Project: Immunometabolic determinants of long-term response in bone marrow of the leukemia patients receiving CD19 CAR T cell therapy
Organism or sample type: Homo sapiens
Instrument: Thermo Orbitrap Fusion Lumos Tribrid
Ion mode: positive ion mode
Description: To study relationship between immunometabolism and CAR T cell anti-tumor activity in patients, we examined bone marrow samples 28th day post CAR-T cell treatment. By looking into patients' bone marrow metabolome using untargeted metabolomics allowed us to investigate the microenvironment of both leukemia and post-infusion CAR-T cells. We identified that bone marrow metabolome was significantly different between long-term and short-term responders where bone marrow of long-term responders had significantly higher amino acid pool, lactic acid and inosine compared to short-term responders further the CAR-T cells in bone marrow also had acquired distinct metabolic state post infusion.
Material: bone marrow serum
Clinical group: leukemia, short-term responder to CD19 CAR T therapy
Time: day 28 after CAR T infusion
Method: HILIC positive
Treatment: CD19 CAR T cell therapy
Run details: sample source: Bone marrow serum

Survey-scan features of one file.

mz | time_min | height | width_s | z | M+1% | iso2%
439.1643 | 1.65 | 6.1e5 | 11 | 1 | 42 | 29
141.1022 | 1.65 | 2.9e5 | 5 | - | - | -
673.5277 | 1.65 | 2.5e5 | 18 | - | - | -
194.0811 | 1.65 | 2.3e5 | 6 | - | - | -
127.0390 | 1.65 | 2.2e5 | 6 | - | - | -
209.0897 | 1.66 | 1.3e6 | 5 | - | - | -
547.3582 | 1.66 | 7.7e5 | 48 | - | - | -
344.2278 | 1.66 | 7.0e5 | 5 | - | - | -
542.3224 | 1.66 | 3.5e5 | 25 | - | - | -
425.3457 | 1.66 | 2.8e5 | 9 | - | - | -
327.2016 | 1.66 | 2.7e5 | 5 | - | - | -
527.3796 | 1.66 | 2.0e5 | 40 | - | - | -
213.1133 | 1.66 | 2.0e5 | 17 | - | - | -
426.3579 | 1.67 | 1.2e6 | 33 | - | - | -
219.0959 | 1.67 | 7.6e5 | 11 | - | - | -
84.0444 | 1.67 | 1.9e5 | 12 | - | - | -
207.1105 | 1.68 | 5.1e5 | 6 | - | - | -
153.0658 | 1.69 | 1.2e6 | 2 | - | - | -
526.3769 | 1.69 | 1.2e6 | 77 | - | - | -
424.3423 | 1.69 | 7.2e5 | 55 | - | - | -
243.1828 | 1.69 | 5.9e5 | 7 | - | - | -
388.2541 | 1.69 | 4.6e5 | 5 | - | - | -
550.6281 | 1.69 | 3.3e5 | 5 | - | - | -
219.1745 | 1.69 | 2.8e5 | 18 | - | - | -
143.1179 | 1.69 | 2.7e5 | 5 | - | - | -
147.0765 | 1.69 | 2.6e5 | 6 | - | - | -
102.0549 | 1.69 | 2.0e5 | 7 | - | - | -
475.2657 | 1.69 | 1.7e5 | 3 | - | - | -
485.3583 | 1.70 | 4.7e5 | 15 | - | - | -
519.3252 | 1.70 | 2.8e5 | 21 | - | - | -
496.2970 | 1.70 | 2.6e5 | 15 | - | - | -
163.0866 | 1.70 | 2.1e5 | 16 | - | - | -
729.5906 | 1.70 | 2.1e5 | 35 | - | - | -
208.1330 | 1.70 | 1.9e5 | 6 | - | - | -
366.1171 | 1.71 | 1.5e6 | 4 | 1 | 20 | -
102.1277 | 1.71 | 1.3e6 | 14 | - | - | -
178.2899 | 1.71 | 8.6e5 | 4 | - | - | -
568.3392 | 1.71 | 4.6e5 | 19 | - | - | -
229.1992 | 1.71 | 2.1e5 | 41 | - | - | -
394.3525 | 1.71 | 1.9e5 | 46 | - | - | -
234.1238 | 1.73 | 3.9e5 | 7 | - | - | -
264.1759 | 1.73 | 3.3e5 | 22 | - | - | -
224.1758 | 1.73 | 1.7e5 | 6 | - | - | -
170.1175 | 1.74 | 1.4e6 | 8 | 1 | 14 | -
207.1492 | 1.75 | 3.1e5 | 17 | - | - | -
432.2802 | 1.75 | 2.7e5 | 7 | - | - | -
334.0470 | 1.76 | 1.7e5 | 4 | - | - | -
312.0650 | 1.77 | 1.7e6 | 8 | 1 | 12 | -
428.3736 | 1.77 | 2.0e5 | 28 | - | - | -
243.6847 | 1.77 | 1.7e5 | 20 | - | - | -
578.2540 | 1.78 | 4.9e5 | 22 | - | - | -
214.1437 | 1.78 | 3.2e5 | 8 | - | - | -
363.1802 | 1.78 | 1.8e5 | 19 | - | - | -
476.3060 | 1.79 | 1.9e5 | 4 | - | - | -
261.0981 | 1.82 | 6.8e5 | 12 | - | - | -
72.7857 | 1.82 | 5.6e5 | 7 | - | - | -
72.7870 | 1.82 | 4.1e5 | 6 | - | - | -
276.1213 | 1.82 | 3.7e5 | 4 | - | - | -
376.2328 | 1.82 | 3.2e5 | 20 | - | - | -
154.1227 | 1.82 | 2.9e5 | 7 | - | - | -
245.1030 | 1.82 | 2.0e5 | 19 | - | - | -
250.1439 | 1.82 | 1.8e5 | 20 | - | - | -
106.0651 | 1.82 | 1.7e5 | 6 | - | - | -
275.1136 | 1.83 | 7.1e5 | 6 | - | - | -
323.1351 | 1.83 | 2.5e5 | 16 | - | - | -
290.2692 | 1.83 | 2.1e5 | 16 | - | - | -
130.0862 | 1.84 | 2.2e5 | 8 | - | - | -
253.0206 | 1.85 | 5.4e5 | 35 | - | - | -
194.1176 | 1.86 | 1.0e6 | 44 | - | - | -
220.1333 | 1.86 | 9.3e5 | 60 | - | - | -
401.3454 | 1.86 | 2.4e5 | 37 | - | - | -
403.1362 | 1.86 | 1.7e5 | 10 | - | - | -
413.2170 | 1.86 | 1.7e5 | 8 | - | - | -
130.1590 | 1.87 | 9.5e5 | 23 | - | - | -
115.0502 | 1.87 | 4.0e5 | 5 | - | - | -
159.0564 | 1.87 | 2.9e5 | 6 | - | - | -
606.2853 | 1.87 | 2.9e5 | 29 | - | - | -
172.0869 | 1.87 | 2.6e5 | 24 | - | - | -
72.0807 | 1.87 | 1.7e5 | 33 | - | - | -
208.9986 | 1.87 | 1.7e5 | 6 | - | - | -
157.0760 | 1.88 | 9.7e5 | 31 | - | - | -
267.1423 | 1.88 | 2.3e5 | 27 | - | - | -
180.1019 | 1.88 | 1.8e5 | 84 | - | - | -
130.0651 | 1.89 | 1.7e6 | 35 | - | - | -
203.0815 | 1.89 | 3.8e5 | 16 | - | - | -
579.2568 | 1.89 | 2.2e5 | 29 | - | - | -
478.3285 | 1.89 | 2.2e5 | 19 | - | - | -
191.1431 | 1.89 | 2.0e5 | 36 | - | - | -
349.1507 | 1.90 | 1.0e6 | 2 | - | - | -
289.2570 | 1.90 | 3.1e5 | 27 | - | - | -
171.0553 | 1.90 | 2.0e5 | 19 | - | - | -
194.1036 | 1.90 | 1.7e5 | 6 | - | - | -
102.1277 | 1.91 | 1.3e6 | 6 | - | - | -
209.0897 | 1.92 | 4.9e5 | 8 | - | - | -
295.1371 | 1.92 | 2.5e5 | 21 | - | - | -
171.0846 | 1.93 | 1.8e5 | 9 | - | - | -
178.2868 | 1.94 | 7.1e5 | 5 | - | - | -
222.0956 | 1.94 | 6.4e5 | 23 | - | - | -
99.0553 | 1.94 | 3.9e5 | 75 | - | - | -
310.2014 | 1.94 | 1.9e5 | 20 | - | - | -
356.0670 | 1.95 | 1.4e6 | 12 | - | - | -
118.0651 | 1.95 | 5.6e5 | 62 | - | - | -
267.0836 | 1.95 | 2.8e5 | 27 | - | - | -
210.0090 | 1.95 | 2.0e5 | 28 | - | - | -
508.3401 | 1.95 | 1.9e5 | 12 | - | - | -
287.1101 | 1.95 | 1.9e5 | 24 | - | - | -
105.0698 | 1.95 | 1.8e5 | 18 | - | - | -
384.0826 | 1.95 | 1.8e5 | 11 | - | - | -
107.0491 | 1.96 | 1.1e6 | 15 | - | - | -
318.1339 | 1.96 | 2.0e5 | 6 | - | - | -
189.0659 | 1.96 | 1.6e5 | 30 | - | - | -
102.1277 | 1.97 | 1.2e6 | 3 | - | - | -
192.1594 | 1.97 | 7.3e5 | 14 | - | - | -
255.1129 | 1.97 | 2.8e5 | 18 | - | - | -
354.3367 | 1.97 | 1.9e5 | 58 | - | - | -
400.2541 | 1.98 | 5.6e5 | 38 | - | - | -
357.0689 | 1.98 | 3.3e5 | 10 | - | - | -
283.1078 | 1.98 | 3.0e5 | 20 | - | - | -
379.1745 | 1.98 | 1.9e5 | 40 | - | - | -
191.0815 | 1.99 | 1.5e6 | 17 | - | - | -
116.1069 | 1.99 | 1.9e5 | 34 | - | - | -
174.0550 | 1.99 | 1.7e5 | 18 | - | - | -
300.1344 | 2.00 | 8.7e5 | 18 | 1 | 23 | -
174.0788 | 2.00 | 5.3e5 | 17 | - | - | -
136.0393 | 2.00 | 5.0e5 | 10 | - | - | -
305.2687 | 2.00 | 2.6e5 | 44 | - | - | -
196.1260 | 2.00 | 1.9e5 | 28 | - | - | -
114.0913 | 2.01 | 1.4e6 | 8 | - | - | -
97.0760 | 2.01 | 9.9e5 | 54 | - | - | -
112.0869 | 2.01 | 3.6e5 | 4 | - | - | -
108.0444 | 2.01 | 2.8e5 | 9 | - | - | -
211.9929 | 2.01 | 2.3e5 | 37 | - | - | -
147.0553 | 2.03 | 1.1e6 | 69 | - | - | -
412.3212 | 2.03 | 3.3e5 | 3 | - | - | -
192.0850 | 2.03 | 1.9e5 | 12 | - | - | -
214.1802 | 2.03 | 1.7e5 | 5 | - | - | -
177.0659 | 2.04 | 1.7e6 | 9 | 1 | 10 | -
247.0883 | 2.04 | 2.4e5 | 54 | - | - | -
363.1804 | 2.04 | 1.9e5 | 20 | - | - | -
177.0911 | 2.05 | 2.7e5 | 24 | - | - | -
160.0968 | 2.06 | 4.2e5 | 11 | - | - | -
225.0065 | 2.06 | 2.0e5 | 15 | - | - | -
233.0922 | 2.06 | 1.7e5 | 28 | - | - | -
115.0753 | 2.06 | 1.7e5 | 26 | - | - | -
380.3372 | 2.06 | 1.6e5 | 19 | - | - | -
97.0760 | 2.07 | 7.9e5 | 5 | - | - | -
232.9981 | 2.07 | 2.3e5 | 15 | - | - | -
216.0768 | 2.07 | 1.8e5 | 12 | - | - | -
145.0496 | 2.07 | 1.8e5 | 11 | - | - | -
183.1128 | 2.08 | 8.0e5 | 15 | - | - | -
550.3863 | 2.08 | 2.2e5 | 14 | - | - | -
136.0618 | 2.08 | 1.9e5 | 34 | - | - | -
440.1677 | 2.08 | 1.8e5 | 13 | - | - | -
353.3240 | 2.08 | 1.7e5 | 6 | - | - | -
121.0648 | 2.09 | 4.2e5 | 31 | - | - | -
102.1277 | 2.10 | 1.4e6 | 9 | - | - | -
298.0971 | 2.10 | 2.6e5 | 10 | - | - | -
794.6047 | 2.11 | 3.8e5 | 18 | 1 | 44 | -
264.1760 | 2.11 | 3.3e5 | 21 | - | - | -
313.1181 | 2.11 | 1.7e5 | 12 | - | - | -
569.3426 | 2.11 | 1.7e5 | 14 | - | - | -
107.0491 | 2.12 | 1.3e6 | 12 | - | - | -
97.0760 | 2.12 | 7.8e5 | 4 | - | - | -
439.1644 | 2.12 | 7.1e5 | 12 | - | - | -
146.9803 | 2.12 | 4.9e5 | 17 | - | - | -
441.1617 | 2.12 | 2.4e5 | 11 | - | - | -
301.0895 | 2.12 | 2.1e5 | 73 | - | - | -
140.1070 | 2.12 | 1.8e5 | 14 | - | - | -
506.3597 | 2.12 | 1.8e5 | 24 | - | - | -
485.2575 | 2.12 | 1.8e5 | 28 | - | - | -
104.1069 | 2.13 | 6.4e5 | 19 | - | - | -
319.1153 | 2.13 | 3.7e5 | 12 | - | - | -
83.0603 | 2.15 | 1.4e6 | 5 | - | - | -
384.1329 | 2.15 | 4.5e5 | 9 | - | - | -
264.1429 | 2.15 | 4.0e5 | 45 | - | - | -
129.0658 | 2.15 | 3.3e5 | 12 | - | - | -
256.2999 | 2.15 | 3.1e5 | 9 | - | - | -
84.0444 | 2.15 | 1.8e5 | 19 | - | - | -
399.2362 | 2.15 | 1.7e5 | 8 | - | - | -
468.3083 | 2.15 | 1.7e5 | 22 | - | - | -
102.1277 | 2.16 | 1.5e6 | 6 | - | - | -
178.2899 | 2.16 | 8.6e5 | 4 | - | - | -
251.1755 | 2.16 | 3.5e5 | 13 | - | - | -
264.1463 | 2.16 | 3.0e5 | 36 | - | - | -
96.0444 | 2.16 | 2.5e5 | 6 | - | - | -
191.1543 | 2.16 | 2.5e5 | 80 | - | - | -
275.0891 | 2.17 | 5.6e5 | 11 | - | - | -
783.5720 | 2.18 | 1.5e6 | 25 | - | - | -
192.1594 | 2.18 | 5.2e5 | 6 | - | - | -
768.5892 | 2.18 | 3.2e5 | 14 | 1 | 66 | -
103.0866 | 2.18 | 2.7e5 | 10 | - | - | -
150.0994 | 2.18 | 2.0e5 | 44 | - | - | -
142.1227 | 2.18 | 1.9e5 | 59 | - | - | -
289.1296 | 2.19 | 3.7e5 | 14 | - | - | -
461.2069 | 2.19 | 2.2e5 | 9 | - | - | -
219.0898 | 2.19 | 1.7e5 | 3 | - | - | -
104.9923 | 2.20 | 7.2e5 | 3 | - | - | -
268.9986 | 2.20 | 4.5e5 | 2 | - | - | -
186.9953 | 2.20 | 4.3e5 | 3 | - | - | -
150.0583 | 2.21 | 6.5e5 | 9 | - | - | -
